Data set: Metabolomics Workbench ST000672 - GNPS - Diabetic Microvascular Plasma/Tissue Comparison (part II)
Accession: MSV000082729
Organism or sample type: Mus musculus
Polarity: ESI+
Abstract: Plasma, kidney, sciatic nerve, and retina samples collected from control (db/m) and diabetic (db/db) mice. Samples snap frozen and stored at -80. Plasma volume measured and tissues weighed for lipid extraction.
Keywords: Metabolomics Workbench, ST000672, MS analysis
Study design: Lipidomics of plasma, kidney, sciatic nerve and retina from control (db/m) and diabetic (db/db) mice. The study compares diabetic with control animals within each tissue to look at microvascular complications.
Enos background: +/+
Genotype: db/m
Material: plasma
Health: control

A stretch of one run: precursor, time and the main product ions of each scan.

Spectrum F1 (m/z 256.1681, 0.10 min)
Strong: 105.0336; 113.9494; 154.9784; 163.0744; 239.1250; 239.1486; 256.1689
Weak: 59.0513; 77.0409; 89.0611; 102.0906; 127.0902; 133.0876; 151.0965; 155.0357; 155.0802; 173.1265; 177.1119; 195.9525; 195.9980; 196.9123; 214.1533

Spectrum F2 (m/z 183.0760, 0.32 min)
Strong: 137.0645; 165.0582
Weak: 65.0381; 67.0523; 92.0462; 94.0618; 109.0709; 120.0392; 123.0492; 123.0749

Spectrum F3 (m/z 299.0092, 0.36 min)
Strong: 135.0036; 217.0810; 255.1327; 299.0098
Weak: 186.9978; 211.0949; 217.0082; 217.0395; 217.1137

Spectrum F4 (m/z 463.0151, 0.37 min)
Strong: 299.0089; 299.1232
Weak: 135.0031; 217.0809; 255.1347; 381.0926; 381.1298; 381.1904; 463.0146

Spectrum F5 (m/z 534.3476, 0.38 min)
Strong: 534.3453
Weak: 89.0622; 133.0870; 234.0813; 263.1289; 267.1158; 269.0007; 280.1109; 287.1030; 288.1511; 288.1811; 295.0922; 297.1664; 310.0800; 310.1355; 327.1314; 370.1381; 452.1558; 474.0775; 516.2609; 517.3074; 517.3320

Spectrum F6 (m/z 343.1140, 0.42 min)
Strong: 343.1149
Weak: 59.0624; 88.1125; 102.1306; 137.0345; 139.0147; 153.0300; 180.0531; 181.0923; 197.1147; 211.0773; 212.0414; 213.0516; 213.0953; 255.1067; 255.1232; 261.1079; 269.0802; 269.1334; 283.1647; 326.1700; 326.2151

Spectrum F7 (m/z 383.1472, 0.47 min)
Strong: 88.1108; 121.0644; 123.0409; 137.0566; 151.0758; 164.0794; 179.0731; 181.0940; 251.1318; 253.0835; 253.1010; 263.1227; 295.1199; 295.1462; 323.1490; 323.1777; 365.2249; 365.2465
Weak: 239.1312; 265.1470; 295.1653; 325.1551

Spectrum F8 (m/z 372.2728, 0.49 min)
Strong: 88.1131; 100.1106; 355.1222; 355.1855; 355.2124; 355.2493
Weak: 102.1304; 119.0882; 121.0991; 123.0803; 137.0990; 181.1220; 205.0928; 227.1272; 288.1696; 295.1431; 312.1353; 337.2000; 337.2210; 337.2798; 355.0998; 355.1689

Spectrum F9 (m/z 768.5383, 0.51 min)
Strong: 376.2596; 393.2864
Weak: 375.0649; 751.5103; 768.5366

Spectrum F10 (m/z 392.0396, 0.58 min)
Strong: 271.9391; 357.1960; 357.2267; 375.2483; 376.2592
Weak: 88.1132; 97.0620; 100.1177; 113.0706; 115.0782; 127.0753; 141.0873; 149.0198; 149.0337; 150.0261; 183.1375; 320.8925; 375.1388; 375.2041; 375.2167; 375.2810; 376.2777

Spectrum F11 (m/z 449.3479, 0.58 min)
Strong: 449.3506
Weak: 74.0989; 88.1125; 89.1162; 111.0796; 261.1502; 292.2123; 302.1913; 329.1725; 330.2144; 330.2360; 358.2477; 376.2637; 414.2823; 431.3651; 432.2640; 432.2970

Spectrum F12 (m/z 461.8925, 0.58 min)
Strong: 59.0633; 88.1150; 100.1189; 102.1299; 123.0792; 402.2318; 416.2204; 445.2788; 445.3018
Weak: 97.0633; 102.1413; 113.0624; 120.0829; 121.1051; 123.0844

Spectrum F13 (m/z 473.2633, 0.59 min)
Strong: 473.2659
Weak: 59.0630; 88.1121; 113.1119; 370.2574; 374.2501; 456.2750; 456.3569

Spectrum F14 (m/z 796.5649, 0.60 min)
Strong: 376.2587; 421.3177
Weak: 393.2890; 398.2426; 796.5682

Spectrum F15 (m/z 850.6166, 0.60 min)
Strong: 475.3648
Weak: 376.2607; 850.6124

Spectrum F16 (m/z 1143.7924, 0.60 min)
Strong: 376.2611; 393.2878; 751.5129; 768.5378
Weak: 1143.7911

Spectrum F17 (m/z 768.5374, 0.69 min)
Strong: 376.2616; 393.2884
Weak: 751.5140; 768.5397

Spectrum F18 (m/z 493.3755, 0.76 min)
Strong: 102.1286; 493.3751
Weak: 60.0847; 308.1951; 309.2019; 364.1730; 374.2444; 392.2555; 393.2594; 394.2624; 476.2957

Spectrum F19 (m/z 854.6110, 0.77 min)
Strong: 463.3653; 479.3593
Weak: 88.1128; 392.2558; 414.2499; 434.3181

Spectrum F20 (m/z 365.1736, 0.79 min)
Strong: 330.1574; 348.1685
Weak: 119.0868; 120.0865; 213.1273; 214.1327; 230.0950; 252.1089; 259.1449; 269.1266; 270.1209; 273.1618; 274.1663; 278.1664; 287.1384; 292.1794; 301.1566; 302.1602; 304.1725; 312.1465; 320.1713; 347.1654

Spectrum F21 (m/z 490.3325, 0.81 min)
Strong: 88.1137; 490.3384
Weak: 83.0909; 97.0745; 99.0445; 100.1120; 102.1239; 113.0627; 135.1191; 155.1123; 391.2415; 405.1721; 430.1738; 430.1896; 430.2133; 455.2807; 455.3199; 455.3364; 458.2278; 473.2270; 473.2869; 473.3376

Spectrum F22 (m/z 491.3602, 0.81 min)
Strong: 392.2562; 491.3586
Weak: 100.1120; 143.1537; 207.1118; 224.1375; 308.1987; 346.1211; 374.2425

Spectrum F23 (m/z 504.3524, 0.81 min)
Strong: 504.3464
Weak: 59.0579; 88.1146; 102.1296; 123.0795; 139.0762; 322.2663; 350.1667; 407.3319; 407.3478; 424.3594; 459.2632; 487.3377

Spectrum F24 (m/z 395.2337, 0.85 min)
Strong: 59.0637; 395.2389
Weak: 119.0867; 121.0979; 238.9484; 254.9784; 255.9925; 257.0017; 257.9921; 270.9773; 271.9740; 272.9912; 274.9431; 312.9988; 313.9858; 318.0542; 335.1917; 337.2361; 377.2704; 378.1852; 378.2381; 378.2631

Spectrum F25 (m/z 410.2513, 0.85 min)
Strong: 393.2563
Weak: 111.0795; 119.0861; 139.0740; 224.1384; 225.1446; 308.1983; 309.2024; 328.9573; 369.1457; 375.2467; 410.2528

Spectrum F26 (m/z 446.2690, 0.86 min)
Strong: 88.1137; 100.1144; 429.2860; 446.2694
Weak: 59.0648; 83.0862; 95.0856; 97.0687; 121.0979; 139.0717; 157.0835; 163.1050; 271.1555; 313.2072; 342.0195; 385.1497; 413.2409; 428.2397; 428.2894; 429.2232

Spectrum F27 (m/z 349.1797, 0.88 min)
Strong: 277.1238
Weak: 105.0314; 119.0866; 125.0629; 157.0972; 185.1007; 200.0900; 213.0923; 216.0910; 218.1035; 231.1025; 232.1221; 233.1389; 249.1259; 253.9795; 268.9714; 276.1984; 291.1406; 296.9135; 321.1873; 331.1800; 331.9561

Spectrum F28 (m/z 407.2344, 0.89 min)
Strong: 407.2349
Weak: 57.0738; 59.0637; 88.1114; 109.1028; 183.0223; 246.1423; 269.9851; 277.1717; 279.1797; 286.9840; 329.1450; 344.9266; 349.2685; 350.1839; 350.1918; 351.1724; 389.2389; 390.2653

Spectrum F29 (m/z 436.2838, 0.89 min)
Strong: 88.1137; 436.2842
Weak: 89.1153; 100.1118; 149.0242; 324.1879; 325.1562; 349.2021; 376.2079; 376.2501; 383.2958; 391.2925; 401.2652; 401.3069; 408.2562; 419.2777; 419.3084

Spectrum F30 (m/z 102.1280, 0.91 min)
Strong: 60.0476; 102.1301
Weak: 58.0679; 60.0845

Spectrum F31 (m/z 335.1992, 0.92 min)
Strong: 59.0625; 91.0598; 119.0864; 253.9855; 256.9617
Weak: 91.0519; 98.9758; 107.0888; 145.1033; 149.0254; 161.0938; 217.1207

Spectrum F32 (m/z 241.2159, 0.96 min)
Strong: 98.9763; 140.0015; 180.9772; 241.2130
Weak: 54.9910; 57.0727; 86.0444; 99.0144; 123.1250; 127.0786; 127.0890; 139.0474; 156.0974; 159.0369; 159.0482; 181.0152; 181.0285; 198.9856; 199.1151; 200.0616; 205.1961; 223.2042

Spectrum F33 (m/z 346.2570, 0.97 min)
Strong: 98.9834; 252.9940; 329.0063; 346.2622
Weak: 83.0878; 88.1159; 99.0839; 109.0983; 123.0835; 123.1202; 167.1472; 174.9900; 176.9889; 181.1643; 211.2033; 251.0007; 253.0130; 311.1841; 329.0891; 329.1844; 329.2321; 329.2473

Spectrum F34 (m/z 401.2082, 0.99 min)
Strong: 59.0628; 88.1161; 149.0890; 296.9570; 341.1985; 366.2412; 384.2521; 384.2853
Weak: 88.1096; 89.1126; 89.1192; 99.0853; 119.0875; 208.1069; 214.9558; 239.1257; 240.1351; 356.2794; 366.3019

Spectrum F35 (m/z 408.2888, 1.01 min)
Strong: 88.1132; 326.9653; 408.2899
Weak: 71.0866; 132.1426; 149.0231; 254.9882; 268.9751; 270.9718; 306.1829; 306.9974; 312.9692; 312.9948; 327.0098; 328.9749; 373.0596; 390.2408; 391.2871

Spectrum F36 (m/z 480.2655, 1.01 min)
Strong: 88.1133; 480.2625
Weak: 89.1122; 89.1194; 100.1137; 312.9839; 326.9608; 379.2805; 393.1417; 420.2125; 462.3689; 463.3497

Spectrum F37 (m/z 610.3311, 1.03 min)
Strong: 511.2271; 610.3251
Weak: 83.0879; 100.1140; 125.0035; 184.0743; 275.0705; 333.1300; 355.0599; 393.1444; 433.1755; 608.4071

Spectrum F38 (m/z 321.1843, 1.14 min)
Strong: 321.1885
Weak: 84.0839; 91.0571; 98.9827; 105.0730; 105.0862; 107.0887; 109.1042; 119.0836; 119.1029; 143.0899; 157.0962; 169.0998; 172.9427; 173.0970; 173.1088; 201.0886; 203.1061; 243.1266; 303.1559; 303.2161

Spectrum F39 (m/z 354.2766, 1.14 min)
Strong: 88.1135; 354.2757
Weak: 143.0872; 337.1815; 337.2698

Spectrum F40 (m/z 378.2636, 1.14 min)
Strong: 100.1140; 257.9662; 333.1866; 378.2605
Weak: 55.0580; 83.0843; 83.0920; 88.1119; 119.0873; 185.0832; 209.1456; 256.9679; 268.9642; 279.0905; 284.9728; 297.1589; 315.1918; 318.0271; 343.1788; 361.0909; 361.1920; 361.2616

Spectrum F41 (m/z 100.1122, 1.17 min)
Strong: 55.0578; 83.0877; 100.1143
Weak: 53.0456; 67.0553

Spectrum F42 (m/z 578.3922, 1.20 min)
Strong: 520.3395
Weak: 184.0733; 502.3273; 578.3929

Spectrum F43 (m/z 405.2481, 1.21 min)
Strong: 303.1827; 375.2532; 405.2508
Weak: 57.0743; 135.0656; 207.1376; 219.1197; 237.1418; 247.1201; 291.1952; 318.1787; 321.1938; 331.1785

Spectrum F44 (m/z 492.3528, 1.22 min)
Strong: 492.3528
Weak: 88.1138; 100.1135; 184.0737; 251.0408; 303.1758; 303.1885; 307.0841; 307.1117; 363.1694; 375.2469; 405.2521; 419.2445; 475.2955; 475.3836

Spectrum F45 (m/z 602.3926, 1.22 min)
Strong: 544.3414
Weak: 104.1090; 184.0734; 526.3317; 602.3939

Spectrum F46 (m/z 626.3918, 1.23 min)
Strong: 568.3398
Weak: 184.0732; 550.3309; 626.3915

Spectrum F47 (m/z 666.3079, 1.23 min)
Strong: 606.2851; 666.3077
Weak: 104.1093; 162.9496; 184.0748; 280.1461; 282.0504; 367.1958; 423.2174; 503.1617; 503.1871; 521.3632; 547.2183; 550.2673; 649.1786; 649.2139; 649.2390

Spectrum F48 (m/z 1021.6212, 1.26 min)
Strong: 520.3385; 1021.6176
Weak: 184.0731; 502.3288; 544.3393

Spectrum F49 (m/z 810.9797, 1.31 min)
Strong: 810.9771
Weak: 104.1070; 184.0723; 184.0836; 343.1975; 455.1849; 479.1711; 502.3313; 509.7762; 520.3254; 526.3248; 539.3046; 542.3245; 544.3248; 544.3440; 551.3170; 551.3339; 551.8062; 793.4371; 808.3810

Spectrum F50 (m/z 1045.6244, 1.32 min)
Strong: 520.3395
Weak: 184.0734; 502.3243; 526.3444; 544.3387; 568.3373

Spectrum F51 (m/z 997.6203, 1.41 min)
Strong: 496.3396; 520.3393
Weak: 184.0745; 502.3405; 542.3266

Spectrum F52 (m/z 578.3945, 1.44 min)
Strong: 520.3391
Weak: 104.1084; 184.0725; 502.3304; 518.3181; 578.3942

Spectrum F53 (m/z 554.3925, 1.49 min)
Strong: 184.0741; 496.3405
Weak: 478.3303; 554.3934

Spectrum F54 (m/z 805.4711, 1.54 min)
Strong: 518.3196; 805.4747
Weak: 104.1080; 184.0749; 185.0811; 459.2484; 459.2661; 460.2577; 497.3558; 518.3605; 519.3051; 519.3159; 519.3275; 519.3489; 544.3345; 569.3355; 597.2807; 718.4608; 745.3758; 774.4783; 787.4030; 787.4774

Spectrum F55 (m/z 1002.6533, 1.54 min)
Strong: 1002.6570
Weak: 104.1083; 184.0737; 459.2457; 478.3307; 496.3411; 510.3578; 518.3203; 519.3262; 754.9956; 755.5063; 910.5401; 991.6678; 992.6821; 999.4550; 999.9407

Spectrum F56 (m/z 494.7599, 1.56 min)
Strong: 184.0702
Weak: 124.9975

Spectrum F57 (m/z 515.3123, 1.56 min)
Strong: 515.3138
Weak: 86.1028; 104.1080; 136.9279; 162.9468; 184.0725; 192.9597; 236.9840; 240.1057; 286.9420; 296.0615; 313.2738; 346.9672; 419.1726; 419.1830; 419.2538; 431.1862; 475.2182; 478.2513; 478.3301; 485.7773; 513.6774

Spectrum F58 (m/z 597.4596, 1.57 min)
Strong: 496.3402
Weak: 104.1087; 184.0759; 478.3324; 479.2624; 497.3443; 498.3465; 535.2891; 597.4669

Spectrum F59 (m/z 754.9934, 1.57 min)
Strong: 459.2503; 496.3416; 518.3216; 754.9887
Weak: 104.1080; 184.0730; 478.3348; 497.3472; 519.3259

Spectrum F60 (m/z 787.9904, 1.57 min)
Strong: 787.9858
Weak: 104.1101; 104.1192; 184.0766; 431.1956; 431.2234; 478.2644; 478.3400; 481.2090; 496.3463; 515.3163; 515.3436; 534.2791; 540.3027; 540.3229; 540.8197; 752.4291; 770.4613
